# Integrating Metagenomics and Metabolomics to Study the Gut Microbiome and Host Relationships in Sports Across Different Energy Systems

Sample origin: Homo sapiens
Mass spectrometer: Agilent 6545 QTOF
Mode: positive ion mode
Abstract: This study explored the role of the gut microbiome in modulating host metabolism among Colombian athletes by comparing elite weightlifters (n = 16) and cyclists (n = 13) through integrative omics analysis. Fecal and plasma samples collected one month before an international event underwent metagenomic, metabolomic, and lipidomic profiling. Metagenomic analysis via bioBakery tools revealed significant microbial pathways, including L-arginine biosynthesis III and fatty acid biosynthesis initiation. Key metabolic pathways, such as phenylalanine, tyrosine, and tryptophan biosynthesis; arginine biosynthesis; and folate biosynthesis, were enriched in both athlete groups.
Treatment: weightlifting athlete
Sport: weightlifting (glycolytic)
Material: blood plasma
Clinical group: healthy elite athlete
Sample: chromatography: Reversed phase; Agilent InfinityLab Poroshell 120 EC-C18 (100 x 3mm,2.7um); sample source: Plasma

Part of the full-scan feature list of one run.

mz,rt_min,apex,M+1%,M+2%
343.287,15.34,1.7e3,-,-
395.353,15.34,1.6e3,-,-
861.510,15.34,1.5e3,-,-
340.395,15.34,1.5e3,-,-
911.500,15.34,1.5e3,-,-
946.466,15.34,1.4e3,-,-
777.560,15.34,1.3e3,-,-
798.601,15.35,5.6e3,-,-
827.488,15.35,2.7e3,-,-
826.554,15.35,2.7e3,-,-
719.576,15.35,2.5e3,-,-
944.454,15.35,2.4e3,-,-
831.630,15.35,2.2e3,-,-
119.086,15.35,2.1e3,-,-
795.525,15.35,1.7e3,-,-
850.605,15.35,1.5e3,-,-
717.591,15.37,8.3e3,-,-
584.475,15.37,6.2e3,31,-
62.929,15.37,3.1e3,-,-
772.667,15.37,1.8e3,-,-
772.036,15.37,1.8e3,-,-
753.594,15.37,1.7e3,-,-
719.600,15.37,1.6e3,-,-
716.519,15.37,1.6e3,-,-
801.618,15.37,1.5e3,-,-
512.469,15.39,6.9e3,-,-
381.207,15.39,3.6e3,-,-
755.595,15.39,1.9e3,-,-
102.091,15.39,1.5e3,-,-
283.263,15.39,1.3e3,-,-
381.249,15.39,1.2e3,-,-
733.610,15.40,4.4e3,-,-
898.465,15.40,1.6e3,-,-
741.642,15.40,1.5e3,-,-
842.459,15.40,1.5e3,-,-
914.532,15.40,1.3e3,-,-
540.448,15.42,7.7e3,37,-
538.484,15.42,5.9e3,-,-
799.547,15.42,2.1e3,-,-
777.581,15.42,2.0e3,-,-
748.601,15.42,1.8e3,-,-
782.022,15.42,1.6e3,-,-
912.519,15.42,1.5e3,-,-
398.233,15.42,1.4e3,-,-
125.000,15.43,6.7e3,-,-
742.537,15.43,5.2e3,-,-
798.613,15.43,4.9e3,-,-
104.107,15.43,1.9e3,-,-
931.494,15.43,1.8e3,-,-
84.946,15.43,1.4e3,-,-
888.488,15.45,2.5e3,-,-
732.030,15.45,1.6e3,-,-
880.513,15.45,1.4e3,-,-
496.421,15.47,7.5e3,30,-
913.533,15.47,1.7e3,-,-
604.440,15.47,1.3e3,-,-
452.395,15.48,5.9e3,-,-
535.398,15.48,4.5e3,46,-
896.539,15.48,1.7e3,-,-
829.676,15.48,1.5e3,-,-
380.250,15.48,1.5e3,-,-
212.237,15.48,1.3e3,-,-
928.479,15.50,7.2e3,-,-
435.369,15.50,3.4e3,-,-
410.347,15.50,1.9e3,-,-
859.596,15.50,1.6e3,-,-
857.718,15.50,1.6e3,-,-
804.668,15.50,1.5e3,-,-
149.046,15.50,1.4e3,-,-
223.064,15.52,8.6e3,-,-
355.071,15.52,8.4e3,-,-
391.344,15.52,7.0e3,-,-
554.177,15.52,6.1e3,-,-
739.517,15.52,5.7e3,-,-
281.052,15.52,4.2e3,-,-
771.574,15.52,3.3e3,-,-
297.083,15.52,3.2e3,-,-
781.663,15.52,1.7e3,-,-
347.316,15.53,5.4e3,-,-
539.430,15.53,5.0e3,-,-
774.636,15.53,2.6e3,-,-
770.516,15.53,2.3e3,-,-
719.535,15.53,1.9e3,-,-
841.456,15.53,1.9e3,-,-
830.691,15.53,1.6e3,-,-
890.515,15.53,1.5e3,-,-
896.453,15.53,1.4e3,-,-
504.413,15.53,1.1e3,-,-
282.223,15.55,2.9e3,-,-
689.560,15.55,1.7e3,-,-
256.300,15.55,1.7e3,-,-
419.349,15.55,1.5e3,-,-
468.421,15.57,5.7e3,40,-
948.495,15.57,1.6e3,-,-
799.566,15.57,1.5e3,-,-
741.589,15.57,1.5e3,-,-
538.423,15.58,5.3e3,-,-
823.469,15.58,4.5e3,62,-
133.101,15.58,2.5e3,-,-
82.938,15.58,2.4e3,-,-
945.457,15.58,1.8e3,-,-
905.423,15.58,1.5e3,-,-
718.583,15.60,5.8e3,53,-
405.373,15.60,5.4e3,-,-
262.253,15.60,2.1e3,-,-
533.384,15.60,2.0e3,-,-
119.086,15.60,1.9e3,-,-
97.101,15.60,1.7e3,-,-
815.579,15.60,1.4e3,-,-
801.678,15.62,2.2e3,-,-
672.537,15.62,1.8e3,-,-
499.402,15.62,1.6e3,-,-
846.632,15.62,1.6e3,-,-
121.072,15.62,1.5e3,-,-
775.631,15.62,1.5e3,-,-
933.510,15.62,1.4e3,-,-
501.395,15.63,3.0e3,-,-
223.170,15.63,2.4e3,-,-
753.577,15.63,2.4e3,-,-
771.646,15.63,2.1e3,-,-
739.574,15.63,2.0e3,-,-
284.296,15.63,1.9e3,-,-
80.940,15.65,3.8e3,-,-
829.671,15.65,1.7e3,-,-
504.415,15.65,1.5e3,-,-
496.340,15.65,1.3e3,-,-
863.505,15.65,1.2e3,-,-
730.570,15.67,2.8e3,-,-
742.654,15.67,2.0e3,-,-
804.655,15.67,1.8e3,-,-
800.542,15.67,1.7e3,-,-
887.515,15.67,1.6e3,-,-
149.059,15.67,1.5e3,-,-
537.414,15.68,3.7e3,-,-
785.489,15.68,2.6e3,-,-
476.322,15.68,1.9e3,-,-
628.374,15.68,1.9e3,-,-
573.451,15.68,1.4e3,-,-
456.312,15.70,3.5e3,-,-
909.509,15.70,2.9e3,-,-
922.469,15.70,1.7e3,-,-
587.453,15.70,1.6e3,-,-
748.520,15.70,1.5e3,-,-
293.176,15.70,1.5e3,-,-
733.611,15.72,5.1e3,-,-
823.601,15.72,2.1e3,-,-
430.383,15.73,7.7e3,39,-
619.491,15.73,3.1e3,-,-
814.571,15.73,2.8e3,-,-
177.113,15.73,2.2e3,-,-
564.439,15.75,7.8e3,-,-
720.553,15.75,2.2e3,-,-
608.466,15.75,2.2e3,-,-
889.489,15.75,1.8e3,-,-
931.491,15.75,1.8e3,-,-
520.437,15.75,1.5e3,-,-
233.175,15.75,1.5e3,-,-
934.515,15.75,1.2e3,-,-
929.482,15.76,5.0e3,-,-
82.938,15.76,1.9e3,-,-
117.091,15.76,1.6e3,-,-
550.630,15.78,2.5e3,-,-
789.560,15.78,2.1e3,-,-
105.070,15.78,1.9e3,-,-
700.569,15.78,1.8e3,-,-
826.576,15.80,1.7e3,-,-
107.049,15.80,1.6e3,-,-
149.046,15.80,1.4e3,-,-
799.668,15.81,5.7e3,-,-
291.232,15.81,5.7e3,-,-
775.631,15.81,1.9e3,-,-
399.251,15.81,1.9e3,-,-
707.540,15.81,1.5e3,-,-
857.720,15.81,1.4e3,-,-
405.373,15.83,6.7e3,-,-
539.432,15.83,6.5e3,37,-
595.350,15.83,2.2e3,-,-
77.039,15.83,2.0e3,-,-
825.655,15.83,1.8e3,-,-
722.554,15.83,1.4e3,-,-
773.651,15.85,3.2e3,74,-
223.170,15.85,1.9e3,-,-
776.585,15.85,1.8e3,-,-
628.376,15.85,1.8e3,-,-
948.483,15.85,1.8e3,-,-
240.233,15.86,6.3e3,-,-
254.248,15.86,6.3e3,-,-
142.123,15.86,5.1e3,-,-
282.280,15.86,4.8e3,-,-
69.070,15.86,4.1e3,-,-
139.112,15.86,2.9e3,-,-
149.133,15.86,2.6e3,-,-
445.367,15.86,1.2e3,-,-
385.351,15.88,7.8e3,-,-
391.357,15.88,6.1e3,-,-
128.107,15.88,5.7e3,-,-
268.264,15.88,5.0e3,-,-
296.295,15.88,4.2e3,-,-
720.588,15.88,3.0e3,-,-
764.601,15.88,2.4e3,-,-
55.055,15.88,1.9e3,-,-
177.164,15.88,1.9e3,-,-
304.334,15.88,1.6e3,-,-
577.388,15.90,4.3e3,-,-
429.374,15.90,4.3e3,-,-
107.086,15.90,3.1e3,-,-
764.595,15.90,2.9e3,-,-
872.552,15.90,2.5e3,-,-
489.356,15.90,2.4e3,-,-
779.597,15.90,2.3e3,-,-
768.694,15.90,2.3e3,-,-
825.614,15.90,2.0e3,-,-
742.648,15.90,1.7e3,-,-
499.403,15.90,1.6e3,-,-
313.168,15.91,7.9e3,-,-
395.222,15.91,6.6e3,-,-
814.572,15.91,6.0e3,57,-
789.564,15.91,5.4e3,-,-
753.587,15.91,5.3e3,-,-
835.663,15.91,5.3e3,-,-
441.299,15.91,4.8e3,-,-
754.574,15.91,4.7e3,-,-
822.599,15.91,3.9e3,-,-
315.163,15.91,3.8e3,-,-
535.400,15.91,3.5e3,-,-
728.565,15.91,3.2e3,-,-
397.217,15.91,3.0e3,-,-
163.149,15.91,2.7e3,-,-
779.573,15.91,2.4e3,-,-
635.487,15.91,2.3e3,-,-
791.619,15.91,2.3e3,-,-
83.086,15.91,2.3e3,-,-
776.520,15.91,1.9e3,-,-
680.482,15.91,1.9e3,-,-
840.587,15.91,1.9e3,-,-
739.551,15.91,1.8e3,-,-
773.533,15.91,1.6e3,-,-
501.395,15.91,1.5e3,-,-
789.669,15.93,6.9e3,46,-
184.170,15.93,4.7e3,-,-
135.117,15.93,4.2e3,-,-
170.154,15.93,3.9e3,-,-
822.484,15.93,3.4e3,-,-
203.144,15.93,2.7e3,-,-
125.097,15.93,2.2e3,-,-
293.175,15.93,2.1e3,-,-
97.065,15.93,1.7e3,-,-
419.352,15.93,1.7e3,-,-
565.406,15.95,8.5e3,36,-
303.306,15.95,6.9e3,-,-
226.217,15.95,6.8e3,-,-
212.201,15.95,6.3e3,-,-
114.092,15.95,6.1e3,-,-
198.186,15.95,5.4e3,-,-
111.117,15.95,4.2e3,-,-
97.101,15.95,4.0e3,-,-
100.076,15.95,4.0e3,-,-
156.139,15.95,3.9e3,-,-
429.406,15.95,3.3e3,-,-
520.436,15.95,1.9e3,-,-
116.972,15.95,1.9e3,-,-
866.506,15.95,1.8e3,-,-
769.675,15.95,1.6e3,-,-
840.640,15.95,1.5e3,-,-
818.662,15.95,1.4e3,-,-
59.050,15.96,3.6e3,-,-
403.359,15.96,2.1e3,-,-
816.702,15.96,2.0e3,-,-
794.729,15.96,1.9e3,-,-
466.536,15.96,1.8e3,-,-
773.624,15.98,5.5e3,-,-
123.117,15.98,4.2e3,-,-
540.500,15.98,4.1e3,-,-
95.086,15.98,3.3e3,-,-
541.448,15.98,3.0e3,-,-
81.070,15.98,2.9e3,-,-
738.546,15.98,2.7e3,-,-
748.612,15.98,2.4e3,-,-
776.610,15.98,1.9e3,-,-
299.259,16.00,8.0e3,-,-
557.457,16.00,7.0e3,44,-
579.404,16.00,7.0e3,-,-
109.101,16.00,6.9e3,-,-
317.269,16.00,6.7e3,-,-
207.175,16.00,6.1e3,-,-
121.101,16.00,4.0e3,-,-
133.101,16.00,3.4e3,-,-
773.651,16.00,3.4e3,51,-
105.070,16.00,3.3e3,-,-
119.086,16.00,2.9e3,-,-
698.657,16.00,2.4e3,-,-
719.538,16.00,2.1e3,-,-
735.624,16.00,1.5e3,-,-
899.497,16.01,1.8e3,-,-
612.557,16.03,5.3e3,-,-
537.413,16.03,3.1e3,-,-
800.671,16.05,3.5e3,-,-
886.510,16.05,2.3e3,-,-
758.317,16.05,1.6e3,-,-
355.071,16.05,1.6e3,-,-
740.607,16.05,1.5e3,-,-
700.524,16.06,5.4e3,-,-
815.695,16.06,3.1e3,-,-
801.616,16.06,2.3e3,-,-
794.064,16.06,1.4e3,-,-
284.295,16.08,7.7e3,-,-
433.369,16.08,5.3e3,38,-
614.599,16.08,4.0e3,54,-
415.358,16.08,3.0e3,-,-
283.264,16.08,2.5e3,-,-
791.627,16.08,2.3e3,-,-
838.631,16.10,6.2e3,-,-
817.627,16.10,2.4e3,-,-
451.380,16.10,2.4e3,-,-
589.446,16.10,2.0e3,-,-
732.668,16.10,1.9e3,-,-
874.558,16.10,1.5e3,-,-
814.571,16.11,8.5e3,63,-
752.561,16.11,7.2e3,-,-
789.560,16.11,5.3e3,-,-
341.178,16.11,5.0e3,-,-
656.495,16.11,4.7e3,-,-
447.347,16.11,4.4e3,-,-
823.640,16.11,4.1e3,-,-
803.540,16.11,3.7e3,-,-
831.624,16.11,3.7e3,-,-
741.560,16.11,3.5e3,-,-
844.622,16.11,3.3e3,-,-
824.612,16.11,3.0e3,-,-
149.036,16.11,2.9e3,-,-
848.650,16.11,2.9e3,-,-
770.515,16.11,2.5e3,-,-
830.693,16.11,2.4e3,-,-
768.496,16.11,2.3e3,-,-
846.636,16.11,2.2e3,-,-
597.510,16.11,2.1e3,-,-
850.619,16.11,1.8e3,-,-
149.058,16.11,1.7e3,-,-
491.372,16.13,8.5e3,34,-
593.479,16.13,8.1e3,-,-
615.460,16.13,6.5e3,-,-
822.599,16.13,5.4e3,47,-
754.588,16.13,4.7e3,-,-
740.523,16.13,4.5e3,-,-
750.544,16.13,4.4e3,-,-
740.557,16.13,4.4e3,-,-
561.489,16.13,4.1e3,-,-
860.614,16.13,4.0e3,-,-
842.603,16.13,3.7e3,-,-
844.575,16.13,3.2e3,-,-
265.252,16.13,3.1e3,-,-
856.716,16.13,3.1e3,47,-
697.529,16.13,2.8e3,-,-
1096.746,16.13,2.3e3,-,-
408.369,16.13,2.3e3,-,-
628.376,16.13,1.6e3,-,-
298.366,16.14,2.6e3,-,-
749.549,16.14,2.2e3,-,-
848.618,16.14,1.7e3,-,-
677.560,16.16,5.0e3,46,-
391.346,16.16,3.9e3,-,-
824.649,16.16,2.9e3,-,-
899.498,16.16,2.0e3,-,-
212.238,16.16,1.9e3,-,-
680.483,16.16,1.7e3,-,-
612.470,16.18,6.8e3,-,-
405.374,16.18,6.1e3,41,-
57.935,16.18,2.3e3,-,-
756.638,16.18,2.2e3,-,-
745.623,16.19,4.0e3,-,-
862.502,16.19,2.4e3,-,-
116.972,16.19,1.8e3,-,-
865.524,16.19,1.7e3,-,-
535.399,16.21,6.0e3,-,-
536.401,16.21,3.6e3,-,-
850.667,16.21,2.3e3,-,-
800.613,16.23,3.9e3,-,-
772.693,16.23,1.9e3,-,-
536.165,16.23,1.8e3,-,-
317.270,16.24,8.5e3,-,-
568.443,16.24,7.8e3,28,-
558.474,16.24,7.3e3,-,-
263.237,16.24,6.2e3,-,-
253.253,16.24,5.6e3,-,-
71.086,16.24,3.8e3,-,-
805.617,16.24,2.1e3,-,-
719.537,16.24,1.9e3,-,-
744.670,16.24,1.9e3,-,-
822.682,16.24,1.8e3,-,-
628.505,16.24,1.3e3,-,-
159.065,16.26,7.5e3,-,-
623.454,16.26,6.9e3,60,-
773.624,16.26,5.0e3,-,-
441.321,16.26,3.3e3,-,-
748.613,16.26,2.9e3,-,-
850.608,16.26,2.2e3,-,-
749.530,16.26,2.1e3,-,-
825.656,16.26,1.5e3,-,-
517.388,16.28,3.1e3,-,-
279.093,16.28,2.6e3,-,-
